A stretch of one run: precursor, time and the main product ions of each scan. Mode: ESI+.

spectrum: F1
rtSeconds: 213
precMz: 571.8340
ms2:
  87.0421: 13
  89.0583: 91
  133.0846: 100
  166.0898: 36
  177.1111: 51
  178.1128: 10
  188.1056: 18
  199.1272: 15
  210.1142: 11
  221.1382: 21
  232.1352: 14
  254.1405: 26
  309.1932: 10
  569.3154: 16

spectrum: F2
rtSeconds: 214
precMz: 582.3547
ms2:
  87.0425: 10
  89.0580: 97
  102.0658: 16
  131.0695: 8
  133.0852: 100
  155.1006: 29
  177.1116: 76
  199.1250: 29
  221.1388: 40
  243.1535: 21
  265.1659: 17
  309.1908: 8
  579.8414: 11
  580.3448: 14

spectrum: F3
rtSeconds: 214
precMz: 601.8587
ms2:
  89.0586: 51
  133.0853: 48
  144.0744: 12
  166.0879: 19
  177.1117: 41
  221.1376: 14
  590.8670: 24
  591.3684: 15
  593.3452: 30
  593.8448: 27
  594.3463: 18
  599.3829: 11
  599.8874: 21
  601.8596: 100

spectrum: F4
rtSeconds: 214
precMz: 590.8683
ms2:
  87.0428: 16
  89.0576: 100
  102.0666: 20
  133.0841: 96
  144.0777: 25
  166.0904: 12
  177.1096: 37
  188.1004: 23
  221.1362: 18
  232.1288: 11
  243.1510: 13
  254.1410: 11
  589.3137: 81
  590.8671: 26

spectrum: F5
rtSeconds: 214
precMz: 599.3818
ms2:
  87.0423: 17
  89.0579: 96
  133.0847: 100
  144.0782: 34
  155.0988: 22
  166.0900: 35
  177.1138: 42
  265.1663: 19
  590.8690: 66
  591.3739: 29
  593.3417: 70
  593.8425: 48
  597.8301: 22
  599.3827: 48

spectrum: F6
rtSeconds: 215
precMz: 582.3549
ms2:
  80.0524: 9
  87.0425: 11
  89.0578: 67
  102.0672: 12
  124.0797: 11
  133.0847: 100
  155.0973: 20
  175.0961: 10
  177.1126: 64
  199.1245: 28
  221.1385: 40
  243.1527: 28
  265.1643: 17
  579.8369: 10

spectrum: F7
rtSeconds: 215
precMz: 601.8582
ms2:
  89.0571: 55
  124.0802: 16
  133.0861: 53
  134.0876: 13
  166.0905: 14
  177.1108: 32
  232.1305: 19
  254.1426: 15
  590.8713: 18
  591.3638: 16
  593.3450: 54
  593.8506: 28
  599.8820: 16
  601.8589: 100

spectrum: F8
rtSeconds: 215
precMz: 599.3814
ms2:
  89.0574: 68
  133.0848: 100
  144.0737: 12
  166.0914: 20
  177.1140: 43
  188.1050: 32
  232.1314: 16
  590.8702: 41
  593.3464: 53
  593.8560: 18
  597.3008: 20
  597.3308: 23
  597.8342: 14
  599.3846: 29

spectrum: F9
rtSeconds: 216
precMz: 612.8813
ms2:
  89.0586: 88
  124.0808: 13
  133.0853: 100
  134.0892: 15
  144.0771: 13
  155.0986: 13
  175.0942: 12
  177.1105: 69
  188.1026: 17
  210.1163: 13
  221.1397: 21
  254.1391: 15
  276.1534: 12
  611.3254: 76

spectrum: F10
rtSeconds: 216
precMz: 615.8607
ms2:
  89.0580: 100
  133.0854: 84
  144.0774: 11
  166.0893: 18
  177.1110: 41
  188.1052: 20
  210.1156: 19
  221.1384: 20
  232.1269: 19
  254.1420: 17
  265.1608: 19
  327.2015: 12
  604.3679: 10
  612.3296: 14

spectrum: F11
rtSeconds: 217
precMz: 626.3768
ms2:
  87.0428: 11
  89.0580: 90
  102.0676: 16
  133.0853: 75
  177.1110: 43
  199.1265: 16
  221.1397: 44
  541.0111: 12
  615.3626: 21
  615.8607: 14
  623.0334: 100
  623.8701: 25
  624.0347: 33
  624.3771: 14

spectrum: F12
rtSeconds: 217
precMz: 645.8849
ms2:
  87.0425: 15
  89.0584: 47
  133.0844: 48
  144.0777: 24
  166.0917: 12
  177.1132: 44
  221.1370: 11
  634.8924: 20
  635.3962: 24
  637.3707: 39
  637.8722: 35
  643.4082: 32
  643.9162: 11
  645.8871: 100

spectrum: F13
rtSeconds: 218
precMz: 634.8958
ms2:
  87.0413: 8
  89.0577: 92
  117.0905: 8
  133.0843: 100
  155.1001: 8
  166.0899: 21
  177.1122: 53
  188.1030: 16
  210.1163: 19
  221.1372: 12
  232.1316: 17
  309.2002: 11
  633.3384: 93
  634.8900: 11

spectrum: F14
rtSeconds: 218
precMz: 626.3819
ms2:
  80.0532: 14
  87.0422: 17
  89.0580: 69
  133.0855: 95
  155.0981: 23
  177.1116: 62
  199.1255: 15
  221.1383: 48
  243.1517: 16
  265.1627: 14
  623.0317: 100
  623.8702: 22
  624.0381: 26
  624.3758: 17

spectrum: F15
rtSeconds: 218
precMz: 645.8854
ms2:
  89.0583: 39
  133.0853: 66
  144.0777: 35
  177.1117: 24
  210.1176: 11
  221.1387: 29
  239.1473: 9
  634.8923: 22
  635.3932: 17
  637.3705: 47
  637.8746: 16
  643.4094: 29
  643.9059: 28
  645.8830: 100

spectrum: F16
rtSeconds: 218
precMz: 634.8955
ms2:
  89.0584: 70
  117.0887: 16
  133.0848: 100
  144.0766: 25
  166.0887: 28
  177.1120: 57
  188.1076: 14
  199.1262: 15
  221.1366: 25
  232.1287: 16
  254.1393: 16
  265.1661: 17
  631.3623: 19
  633.3416: 71

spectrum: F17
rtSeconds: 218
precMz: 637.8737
ms2:
  87.0432: 36
  89.0582: 100
  133.0852: 85
  177.1111: 92
  188.1049: 12
  210.1161: 25
  219.1221: 13
  221.1361: 18
  232.1288: 27
  254.1468: 23
  265.1670: 19
  276.1541: 15
  634.3411: 18
  634.8882: 12

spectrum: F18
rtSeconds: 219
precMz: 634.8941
ms2:
  87.0422: 22
  89.0572: 58
  133.0844: 100
  177.1120: 88
  188.1027: 29
  221.1396: 42
  232.1356: 17
  243.1577: 17
  252.1684: 15
  276.1535: 16
  626.3921: 14
  631.8625: 14
  633.3396: 53
  634.8954: 28

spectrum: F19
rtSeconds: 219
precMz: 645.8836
ms2:
  89.0581: 85
  124.0802: 19
  131.0664: 13
  133.0844: 100
  166.0907: 23
  177.1117: 48
  199.1263: 23
  221.1399: 25
  243.1521: 16
  265.1617: 20
  276.1584: 15
  637.3718: 30
  637.8802: 22
  645.8857: 44

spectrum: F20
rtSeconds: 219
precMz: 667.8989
ms2:
  89.0579: 52
  133.0853: 57
  155.1002: 13
  177.1109: 37
  221.1351: 17
  276.1524: 17
  298.1699: 16
  656.9196: 16
  657.4100: 19
  659.3896: 39
  659.8842: 62
  665.4139: 60
  665.9236: 47
  667.9006: 100

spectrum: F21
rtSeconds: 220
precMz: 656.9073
ms2:
  89.0581: 62
  133.0848: 100
  134.0876: 9
  144.0766: 24
  177.1125: 24
  199.1315: 12
  219.1227: 8
  221.1376: 22
  232.1283: 12
  265.1598: 12
  276.1565: 14
  653.8743: 9
  655.3533: 29
  656.9103: 22

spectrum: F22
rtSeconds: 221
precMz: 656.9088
ms2:
  89.0582: 100
  102.0661: 24
  103.0365: 32
  124.0816: 20
  133.0839: 82
  177.1082: 36
  188.1001: 24
  199.1215: 28
  221.1390: 54
  235.1204: 21
  265.1646: 23
  309.1847: 21
  648.3906: 19
  655.3516: 58

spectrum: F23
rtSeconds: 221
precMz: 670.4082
ms2:
  89.0573: 66
  102.0675: 16
  117.0904: 17
  131.0694: 15
  133.0849: 100
  146.0913: 18
  177.1117: 89
  199.1266: 29
  221.1371: 37
  243.1523: 13
  265.1658: 20
  667.9025: 25
  668.3981: 30
  668.8829: 14

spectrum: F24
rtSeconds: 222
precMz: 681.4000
ms2:
  87.0425: 21
  89.0575: 69
  133.0846: 100
  177.1117: 39
  188.1027: 18
  232.1310: 20
  276.1572: 14
  347.1640: 13
  677.8708: 34
  678.3542: 16
  678.8528: 14
  678.9205: 27
  679.4243: 24
  681.3944: 17

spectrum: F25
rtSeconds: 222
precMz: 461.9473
ms2:
  80.0527: 20
  87.0426: 16
  89.0583: 98
  102.0659: 31
  124.0809: 39
  131.0686: 13
  133.0850: 100
  146.0935: 17
  155.0989: 34
  166.0882: 12
  177.1105: 68
  178.1142: 13
  199.1251: 20
  221.1364: 22

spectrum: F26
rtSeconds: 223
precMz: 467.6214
ms2:
  80.0533: 13
  89.0581: 70
  102.0660: 23
  124.0798: 19
  133.0851: 100
  144.0768: 22
  166.0901: 15
  177.1122: 29
  188.1023: 15
  199.1243: 21
  211.1036: 11
  215.1288: 22
  221.1343: 21
  243.1550: 13

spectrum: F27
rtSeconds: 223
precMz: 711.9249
ms2:
  89.0587: 21
  124.0796: 11
  133.0846: 46
  144.0713: 10
  166.0895: 11
  177.1124: 41
  221.1417: 11
  700.9368: 19
  703.4078: 22
  703.9199: 15
  709.3831: 10
  709.4545: 28
  709.9517: 36
  711.9225: 100

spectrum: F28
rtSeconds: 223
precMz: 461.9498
ms2:
  80.0521: 14
  87.0406: 8
  89.0576: 83
  102.0673: 43
  117.0886: 8
  124.0804: 36
  131.0675: 12
  133.0854: 100
  146.0922: 23
  155.0972: 23
  168.1097: 8
  177.1114: 66
  199.1274: 18
  221.1396: 13

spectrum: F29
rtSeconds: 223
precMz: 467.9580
ms2:
  87.0424: 28
  89.0578: 100
  102.0667: 37
  124.0823: 49
  133.0850: 99
  144.0786: 18
  146.0934: 25
  166.0918: 25
  177.1100: 52
  188.1020: 23
  199.1255: 22
  215.1252: 54
  221.1386: 41
  232.1296: 28

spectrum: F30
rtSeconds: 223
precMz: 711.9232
ms2:
  87.0426: 43
  89.0592: 100
  133.0848: 83
  177.1128: 59
  188.1073: 18
  221.1377: 28
  243.1549: 18
  265.1651: 16
  700.9327: 49
  703.4061: 22
  703.9216: 17
  709.4606: 32
  709.9524: 31
  711.9268: 93

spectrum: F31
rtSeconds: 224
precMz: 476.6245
ms2:
  80.0534: 22
  87.0418: 12
  89.0580: 68
  102.0662: 19
  124.0816: 18
  133.0845: 100
  134.0882: 6
  144.0792: 7
  146.0934: 15
  155.0996: 27
  177.1112: 55
  199.1250: 20
  221.1365: 15
  473.9172: 8

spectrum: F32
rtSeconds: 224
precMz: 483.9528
ms2:
  87.0410: 22
  89.0579: 88
  102.0658: 25
  124.0792: 49
  133.0851: 100
  144.0755: 26
  146.0925: 31
  155.0964: 29
  166.0893: 30
  177.1110: 55
  188.1017: 11
  199.1281: 12
  210.1131: 12
  221.1384: 30

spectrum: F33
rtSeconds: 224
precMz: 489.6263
ms2:
  80.0539: 15
  89.0587: 100
  90.0604: 18
  102.0667: 13
  133.0841: 67
  144.0777: 49
  146.0923: 13
  166.0887: 32
  177.1115: 52
  188.1000: 22
  199.1247: 25
  210.1144: 18
  221.1365: 19
  232.1269: 14

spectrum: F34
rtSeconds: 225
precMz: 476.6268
ms2:
  80.0521: 20
  89.0576: 90
  102.0666: 15
  124.0804: 43
  133.0849: 100
  146.0925: 24
  155.0982: 53
  166.0899: 13
  177.1109: 74
  178.1159: 9
  188.1050: 9
  199.1220: 13
  210.1181: 9
  221.1354: 14

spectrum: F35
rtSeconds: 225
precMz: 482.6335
ms2:
  80.0546: 25
  87.0428: 15
  89.0577: 100
  102.0670: 17
  124.0808: 30
  133.0844: 73
  144.0777: 26
  146.0928: 15
  166.0897: 18
  168.1055: 12
  177.1117: 43
  199.1225: 14
  221.1173: 13
  243.1461: 24

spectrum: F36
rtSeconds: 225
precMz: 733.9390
ms2:
  87.0427: 36
  89.0576: 100
  133.0848: 86
  155.0924: 19
  177.1098: 75
  221.1410: 21
  243.1599: 24
  265.1622: 21
  725.4225: 21
  725.9269: 32
  731.4860: 17
  731.9663: 31
  732.3900: 15
  733.9314: 85

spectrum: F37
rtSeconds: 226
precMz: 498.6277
ms2:
  89.0576: 100
  102.0648: 20
  133.0849: 96
  144.0761: 34
  146.0937: 15
  155.0982: 18
  166.0900: 20
  177.1137: 62
  178.1140: 13
  188.1038: 14
  199.1243: 17
  215.1270: 58
  221.1388: 16
  479.2888: 15

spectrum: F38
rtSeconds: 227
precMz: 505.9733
ms2:
  80.0543: 12
  87.0431: 19
  89.0579: 86
  102.0661: 33
  124.0803: 31
  133.0845: 100
  155.1003: 32
  166.0928: 9
  168.1058: 14
  177.1131: 48
  199.1272: 17
  221.1346: 10
  265.1638: 10
  503.2578: 9

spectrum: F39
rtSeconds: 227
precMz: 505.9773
ms2:
  80.0530: 19
  87.0420: 17
  89.0580: 85
  102.0658: 27
  124.0791: 30
  133.0847: 100
  134.0895: 11
  146.0928: 19
  155.0991: 37
  168.1046: 7
  177.1118: 56
  199.1264: 21
  221.1405: 17
  243.1493: 9

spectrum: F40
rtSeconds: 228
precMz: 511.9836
ms2:
  80.0523: 24
  87.0423: 23
  89.0583: 93
  102.0685: 27
  124.0804: 27
  133.0848: 100
  155.0973: 18
  166.0931: 26
  177.1121: 57
  210.1183: 21
  215.1244: 41
  221.1371: 54
  243.1568: 18
  317.6985: 18

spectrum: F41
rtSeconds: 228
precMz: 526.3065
ms2:
  89.0587: 100
  102.0674: 15
  124.0818: 18
  133.0842: 98
  144.0765: 36
  155.1009: 22
  166.0862: 25
  175.0946: 25
  177.1108: 45
  188.1035: 14
  199.1226: 20
  210.1147: 38
  221.1426: 22
  232.1307: 15

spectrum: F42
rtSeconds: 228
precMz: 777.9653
ms2:
  121.0589: 12
  133.0852: 100
  144.0748: 17
  259.1199: 14
  265.1697: 22
  320.1136: 12
  395.2222: 12
  409.1886: 15
  474.1079: 13
  705.3848: 12
  769.4621: 19
  775.4844: 42
  776.0011: 20
  777.9595: 62

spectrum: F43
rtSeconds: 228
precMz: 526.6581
ms2:
  89.0577: 89
  102.0669: 13
  117.0906: 14
  124.0775: 14
  133.0844: 100
  144.0779: 20
  146.0941: 17
  155.1008: 19
  166.0909: 26
  177.1118: 69
  188.1056: 27
  221.1376: 29
  232.1335: 15
  265.1617: 14

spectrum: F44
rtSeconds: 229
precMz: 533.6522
ms2:
  89.0578: 58
  102.0679: 19
  124.0769: 15
  131.0701: 15
  133.0845: 100
  144.0779: 30
  166.0898: 30
  177.1115: 41
  188.1051: 20
  199.1275: 27
  221.1388: 29
  232.1287: 15
  301.8469: 14
  349.1832: 14

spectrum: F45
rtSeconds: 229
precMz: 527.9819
ms2:
  89.0578: 100
  102.0660: 39
  124.0804: 23
  133.0834: 40
  144.0777: 25
  155.1018: 15
  168.1047: 10
  177.1126: 71
  188.1070: 18
  215.1225: 14
  217.1052: 10
  221.1370: 47
  232.1263: 12
  298.1725: 13

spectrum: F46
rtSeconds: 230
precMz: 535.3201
ms2:
  80.0528: 13
  87.0427: 17
  89.0580: 88
  102.0668: 24
  124.0792: 18
  133.0851: 100
  146.0928: 22
  155.0986: 28
  177.1111: 73
  199.1257: 16
  210.1190: 13
  221.1395: 25
  243.1531: 18
  265.1630: 12

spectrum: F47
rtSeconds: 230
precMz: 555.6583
ms2:
  89.0578: 69
  102.0653: 26
  133.0854: 100
  144.0770: 33
  155.1023: 15
  177.1107: 62
  188.1004: 45
  199.1225: 16
  210.1232: 14
  215.1263: 49
  221.1333: 28
  243.1479: 23
  541.3093: 15
  555.6503: 27

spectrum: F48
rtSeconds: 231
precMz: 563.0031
ms2:
  89.0574: 100
  102.0676: 19
  117.0925: 18
  124.0800: 23
  133.0852: 60
  144.0764: 38
  155.1005: 18
  166.0893: 29
  175.1013: 16
  177.1143: 62
  188.1030: 33
  221.1405: 27
  232.1295: 28
  435.2265: 13

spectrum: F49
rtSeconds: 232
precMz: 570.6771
ms2:
  89.0579: 100
  102.0668: 21
  115.0730: 13
  124.0776: 29
  133.0852: 83
  144.0753: 19
  146.0924: 15
  155.0990: 28
  177.1113: 87
  188.0998: 16
  210.1138: 21
  221.1359: 31
  243.1485: 30
  254.1424: 18

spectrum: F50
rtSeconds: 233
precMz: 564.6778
ms2:
  80.0541: 11
  89.0581: 59
  102.0676: 12
  124.0790: 22
  133.0848: 100
  144.0777: 12
  146.0943: 23
  155.0989: 34
  166.0905: 16
  168.1039: 23
  177.1121: 98
  199.1259: 19
  221.1386: 46
  243.1501: 17

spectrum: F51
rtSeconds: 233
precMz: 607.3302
ms2:
  89.0591: 6
  168.0986: 3
  177.1101: 4
  216.1259: 2
  229.9974: 2
  273.1725: 2
  358.1776: 5
  359.1819: 4
  387.8738: 3
  391.2128: 2
  483.2551: 2
  604.3277: 4
  605.3345: 3
  607.3289: 100

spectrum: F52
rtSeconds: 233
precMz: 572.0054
ms2:
  80.0537: 16
  87.0417: 17
  89.0579: 66
  124.0788: 32
  133.0851: 100
  166.0873: 12
  177.1099: 44
  188.1028: 17
  199.1226: 32
  210.1180: 16
  221.1377: 20
  243.1504: 19
  254.1390: 15
  265.1653: 18

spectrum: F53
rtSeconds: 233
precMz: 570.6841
ms2:
  89.0576: 100
  124.0791: 12
  131.0689: 19
  133.0850: 70
  155.0993: 11
  166.0895: 26
  177.1115: 23
  188.1043: 34
  199.1225: 23
  210.1167: 15
  221.1334: 21
  232.1291: 21
  243.1519: 16
  276.1509: 17

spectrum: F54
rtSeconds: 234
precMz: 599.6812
ms2:
  87.0416: 18
  89.0576: 90
  133.0833: 100
  146.0944: 32
  166.0899: 25
  177.1125: 69
  210.1180: 43
  215.1278: 49
  221.1370: 24
  232.1297: 34
  251.0806: 18
  309.1703: 18
  585.3397: 29
  594.3510: 19

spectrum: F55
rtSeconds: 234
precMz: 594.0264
ms2:
  80.0533: 12
  87.0428: 13
  89.0583: 73
  124.0807: 16
  133.0851: 100
  144.0780: 18
  146.0945: 24
  155.0995: 33
  175.0953: 19
  177.1131: 71
  199.1240: 22
  221.1372: 39
  243.1501: 12
  591.3182: 14

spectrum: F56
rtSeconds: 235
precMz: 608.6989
ms2:
  89.0581: 60
  102.0660: 12
  124.0800: 39
  133.0852: 100
  134.0899: 22
  155.0992: 21
  175.0956: 13
  177.1141: 71
  190.1222: 12
  199.1243: 16
  221.1417: 21
  243.1498: 11
  358.1794: 17
  606.3275: 39

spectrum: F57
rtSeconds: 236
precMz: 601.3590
ms2:
  87.0391: 13
  89.0574: 38
  102.0678: 11
  103.0377: 23
  124.0808: 11
  133.0853: 100
  146.0924: 10
  177.1143: 37
  188.1037: 31
  199.1245: 9
  221.1386: 21
  265.1649: 17
  309.1886: 11
  599.6691: 10

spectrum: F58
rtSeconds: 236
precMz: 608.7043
ms2:
  89.0580: 82
  102.0663: 35
  124.0828: 35
  133.0858: 100
  155.0993: 49
  166.0883: 18
  177.1127: 77
  188.1057: 25
  199.1271: 35
  221.1399: 56
  243.1529: 20
  307.1670: 20
  358.1787: 31
  606.3267: 64

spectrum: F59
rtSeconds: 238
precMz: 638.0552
ms2:
  89.0583: 50
  102.0686: 15
  133.0844: 100
  146.0942: 19
  155.0990: 40
  166.0921: 20
  177.1115: 72
  199.1267: 67
  210.1198: 16
  212.1312: 17
  221.1373: 38
  243.1508: 27
  265.1652: 25
  298.1632: 13

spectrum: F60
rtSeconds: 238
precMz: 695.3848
ms2:
  133.0877: 7
  181.1668: 6
  215.0980: 6
  221.1412: 7
  243.1537: 5
  320.1858: 6
  334.9769: 8
  343.1651: 6
  431.2085: 6
  483.7926: 6
  632.0027: 5
  647.3470: 6
  692.4341: 11
  695.3864: 100

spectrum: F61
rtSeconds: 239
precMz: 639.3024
ms2:
  89.0584: 16
  133.0852: 63
  146.0937: 16
  227.1204: 16
  255.1485: 16
  257.1307: 21
  301.1556: 100
  302.1607: 38
  328.1458: 16
  329.1543: 22
  429.1654: 71
  430.1671: 23
  431.1740: 20
  639.3013: 85

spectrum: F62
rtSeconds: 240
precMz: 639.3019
ms2:
  89.0582: 7
  133.0841: 15
  177.1108: 10
  301.1538: 61
  303.1366: 10
  328.1447: 7
  329.1561: 11
  330.1574: 7
  413.1694: 7
  429.1686: 44
  430.1742: 8
  431.1795: 30
  637.3222: 8
  639.3041: 100

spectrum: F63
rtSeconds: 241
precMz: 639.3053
ms2:
  89.0576: 19
  283.1455: 12
  301.1550: 40
  302.1629: 12
  328.1351: 15
  413.1756: 12
  429.1667: 67
  431.1778: 25
  432.1747: 14
  433.1866: 12
  511.1936: 13
  637.3033: 13
  637.3759: 13
  639.3059: 100

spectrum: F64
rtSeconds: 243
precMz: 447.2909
ms2:
  128.0750: 2
  133.0835: 3
  178.1216: 2
  229.0715: 2
  245.0916: 2
  376.8416: 2
  387.8775: 2
  427.2425: 2
  428.3163: 30
  429.3255: 6
  430.3181: 3
  445.2128: 3
  445.2523: 3
  447.2937: 100

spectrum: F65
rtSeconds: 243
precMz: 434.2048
ms2:
  130.0652: 18
  144.0436: 100
  145.0480: 16
  164.0723: 14
  166.0866: 7
  182.0812: 14
  232.1065: 7
  273.1578: 7
  291.1715: 12
  309.1250: 41
  310.1247: 11
  343.1393: 7
  415.2952: 7
  434.2092: 45

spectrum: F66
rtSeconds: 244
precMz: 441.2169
ms2:
  133.0808: 9
  173.1305: 11
  175.1298: 8
  184.0979: 7
  205.1098: 8
  215.1309: 7
  218.1109: 11
  349.2753: 7
  374.0756: 6
  395.2060: 7
  423.2750: 7
  425.3041: 8
  439.2579: 7
  441.2141: 100

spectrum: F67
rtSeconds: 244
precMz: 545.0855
ms2:
  89.0577: 32
  102.0665: 50
  103.0752: 21
  124.0814: 31
  133.0846: 100
  146.0946: 40
  166.0892: 20
  167.0888: 17
  175.0957: 17
  177.1124: 33
  199.1317: 40
  210.1156: 17
  221.1384: 17
  287.1771: 16

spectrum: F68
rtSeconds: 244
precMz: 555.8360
ms2:
  80.0528: 24
  89.0581: 85
  124.0796: 23
  133.0857: 100
  146.0949: 28
  155.0979: 41
  157.0914: 12
  159.1002: 12
  166.0894: 13
  168.1107: 13
  177.1110: 87
  199.1265: 16
  212.1336: 12
  221.1391: 33

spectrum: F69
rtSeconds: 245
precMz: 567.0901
ms2:
  89.0573: 60
  102.0667: 28
  124.0784: 40
  133.0840: 100
  134.0901: 20
  146.0965: 19
  155.1006: 20
  166.0891: 32
  168.1067: 22
  175.0939: 22
  177.1121: 34
  199.1246: 29
  221.1361: 43
  265.1720: 26

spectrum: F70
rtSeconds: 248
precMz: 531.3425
ms2:
  89.0576: 10
  125.0940: 9
  143.1089: 7
  156.9881: 7
  160.1072: 30
  174.0895: 6
  230.1406: 7
  255.8046: 6
  302.2094: 14
  355.2675: 6
  413.1660: 10
  465.1119: 9
  466.0826: 8
  531.3386: 100

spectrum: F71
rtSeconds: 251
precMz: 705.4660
ms2:
  136.0899: 6
  143.1002: 7
  230.0882: 6
  230.1445: 10
  348.2502: 12
  358.8597: 8
  414.2159: 7
  581.2349: 7
  664.4525: 9
  702.1530: 8
  702.3358: 8
  702.4473: 7
  703.4617: 7
  705.4621: 100

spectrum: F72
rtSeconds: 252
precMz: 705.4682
ms2:
  87.0413: 10
  89.0631: 13
  133.0843: 15
  200.1751: 7
  217.1782: 7
  221.1370: 7
  330.2384: 11
  348.2538: 7
  592.3359: 7
  644.0181: 9
  648.3895: 9
  687.4520: 11
  703.4067: 7
  705.4661: 100

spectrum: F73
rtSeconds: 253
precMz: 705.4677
ms2:
  80.0528: 6
  133.0865: 23
  144.0856: 8
  235.7915: 7
  348.2503: 29
  378.0218: 8
  458.2075: 12
  459.2136: 10
  528.7399: 8
  581.2836: 8
  644.8751: 8
  687.4620: 7
  702.4350: 8
  705.4641: 100

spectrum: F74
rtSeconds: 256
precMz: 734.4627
ms2:
  102.0658: 7
  135.0819: 6
  146.0926: 6
  295.1992: 8
  296.2087: 8
  313.2156: 33
  314.2166: 8
  341.2121: 14
  342.2148: 14
  359.2220: 100
  360.2236: 25
  376.2502: 6
  381.2036: 83
  382.1960: 7

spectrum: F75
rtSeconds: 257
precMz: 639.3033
ms2:
  89.0570: 12
  124.0758: 12
  133.0814: 16
  177.1114: 22
  178.1143: 14
  232.1272: 12
  301.1531: 28
  328.1449: 13
  413.1680: 16
  429.1671: 28
  431.1745: 18
  516.2360: 25
  637.2814: 12
  639.3013: 100

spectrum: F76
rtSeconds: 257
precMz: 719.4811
ms2:
  130.0691: 8
  221.1470: 8
  230.1360: 8
  348.2137: 9
  348.2512: 20
  357.7067: 9
  359.2259: 14
  381.2050: 7
  383.1214: 7
  521.8206: 7
  544.5714: 9
  701.4648: 8
  702.4257: 9
  719.4821: 100

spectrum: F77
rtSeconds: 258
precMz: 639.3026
ms2:
  124.0803: 18
  133.0838: 20
  177.1150: 10
  199.1269: 10
  221.1392: 10
  285.1232: 14
  301.1546: 54
  302.1576: 23
  329.1523: 15
  429.1640: 37
  430.1721: 9
  431.1755: 18
  516.2341: 18
  639.3018: 100

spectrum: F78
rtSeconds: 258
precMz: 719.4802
ms2:
  196.9194: 5
  270.2228: 5
  286.2547: 5
  305.1451: 4
  330.2346: 14
  348.2460: 18
  349.2570: 5
  350.2540: 5
  509.7475: 4
  522.8192: 4
  533.6478: 6
  625.7542: 5
  701.4717: 6
  719.4872: 100

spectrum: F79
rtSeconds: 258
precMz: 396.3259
ms2:
  131.0759: 4
  164.1431: 5
  165.0773: 5
  165.1435: 6
  177.0130: 6
  202.1226: 5
  223.1289: 4
  234.1859: 5
  245.0441: 4
  348.2035: 4
  377.2420: 4
  393.2159: 4
  394.3386: 6
  396.3246: 100

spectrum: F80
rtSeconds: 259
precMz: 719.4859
ms2:
  133.0885: 12
  200.1769: 12
  201.1542: 8
  236.2055: 6
  289.2414: 7
  298.6987: 7
  331.2375: 7
  348.2489: 10
  423.1437: 7
  490.3569: 19
  547.1456: 7
  634.3781: 7
  713.8934: 6
  719.4835: 100

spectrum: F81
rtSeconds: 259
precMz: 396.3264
ms2:
  93.0668: 3
  111.1196: 3
  117.0830: 3
  133.1079: 4
  180.9685: 3
  184.0835: 3
  197.1259: 5
  231.1720: 3
  246.9140: 4
  272.0894: 3
  314.0456: 3
  333.2021: 3
  366.1049: 3
  396.3281: 100

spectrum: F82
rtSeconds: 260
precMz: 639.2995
ms2:
  91.0601: 11
  133.0856: 43
  243.1126: 12
  267.1152: 14
  301.1547: 69
  328.1438: 29
  329.1467: 13
  371.1586: 13
  382.2180: 12
  429.1629: 52
  430.1773: 13
  431.1805: 12
  516.2322: 13
  639.3021: 100

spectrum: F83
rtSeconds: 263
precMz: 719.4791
ms2:
  89.0573: 7
  133.0884: 9
  177.1132: 5
  200.1709: 4
  230.1375: 6
  242.1497: 4
  268.2368: 5
  330.1443: 4
  348.2476: 12
  349.2466: 3
  490.3461: 4
  491.3519: 5
  632.1838: 3
  719.4784: 100

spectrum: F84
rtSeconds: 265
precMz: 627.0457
ms2:
  89.0558: 27
  115.0739: 13
  124.0767: 21
  177.1108: 34
  204.7628: 13
  221.1284: 23
  243.9495: 15
  244.1701: 12
  393.9804: 16
  496.2405: 13
  542.0298: 13
  623.0347: 55
  624.0391: 100
  625.0163: 29

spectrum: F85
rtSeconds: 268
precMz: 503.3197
ms2:
  89.0590: 11
  124.1179: 10
  145.1023: 11
  149.0788: 13
  188.1045: 11
  219.1728: 9
  269.9303: 14
  299.6908: 9
  309.2037: 13
  339.6974: 13
  357.2728: 9
  431.0984: 10
  473.1639: 9
  503.3185: 100

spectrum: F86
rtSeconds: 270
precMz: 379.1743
ms2:
  119.0875: 3
  159.1136: 5
  209.1189: 4
  223.1113: 4
  281.1041: 4
  296.2139: 4
  299.1770: 5
  301.1732: 5
  303.0919: 5
  319.1461: 5
  321.1625: 5
  323.1731: 4
  355.0920: 4
  379.1707: 100

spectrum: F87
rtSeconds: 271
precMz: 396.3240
ms2:
  157.1319: 2
  181.1407: 2
  195.0882: 2
  234.2222: 2
  257.8729: 2
  268.0396: 2
  272.3345: 2
  345.0608: 2
  357.2800: 4
  365.0411: 3
  377.0151: 2
  382.3120: 2
  394.3073: 2
  396.3259: 100

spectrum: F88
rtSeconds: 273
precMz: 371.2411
ms2:
  147.0808: 10
  190.9655: 10
  194.1663: 11
  195.1302: 16
  201.0876: 12
  207.0228: 12
  211.0906: 10
  226.1657: 11
  239.1413: 10
  283.1347: 10
  287.2032: 11
  353.9590: 10
  369.2303: 17
  371.2420: 100

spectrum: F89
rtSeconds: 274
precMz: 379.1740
ms2:
  93.0627: 7
  121.0977: 30
  140.9955: 8
  177.1235: 24
  179.0804: 10
  195.1489: 8
  237.1473: 27
  238.1508: 9
  259.1471: 14
  287.1542: 10
  301.1664: 19
  319.1513: 16
  339.0550: 7
  379.1706: 100

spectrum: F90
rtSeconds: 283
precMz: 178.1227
ms2:
  91.0535: 13
  92.0572: 7
  105.0313: 6
  118.0777: 9
  119.0475: 26
  120.0479: 7
  121.1025: 5
  135.0813: 8
  144.9813: 6
  163.0239: 5
  167.9501: 7
  178.1207: 100

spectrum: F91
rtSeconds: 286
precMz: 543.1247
ms2:
  171.1371: 11
  233.1741: 10
  238.1084: 8
  265.2264: 7
  352.1268: 8
  376.7280: 9
  413.0815: 7
  424.0958: 15
  425.1042: 8
  459.4476: 11
  481.2506: 8
  541.1272: 100
  541.2609: 15
  543.1233: 28

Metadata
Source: Homo sapiens
Acquired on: maXis impact HD
Extract: 90% ethanol-water
Material: stool (fecal swab)
Method: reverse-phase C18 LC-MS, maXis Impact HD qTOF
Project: American Gut Phase 1 - Metabolomics
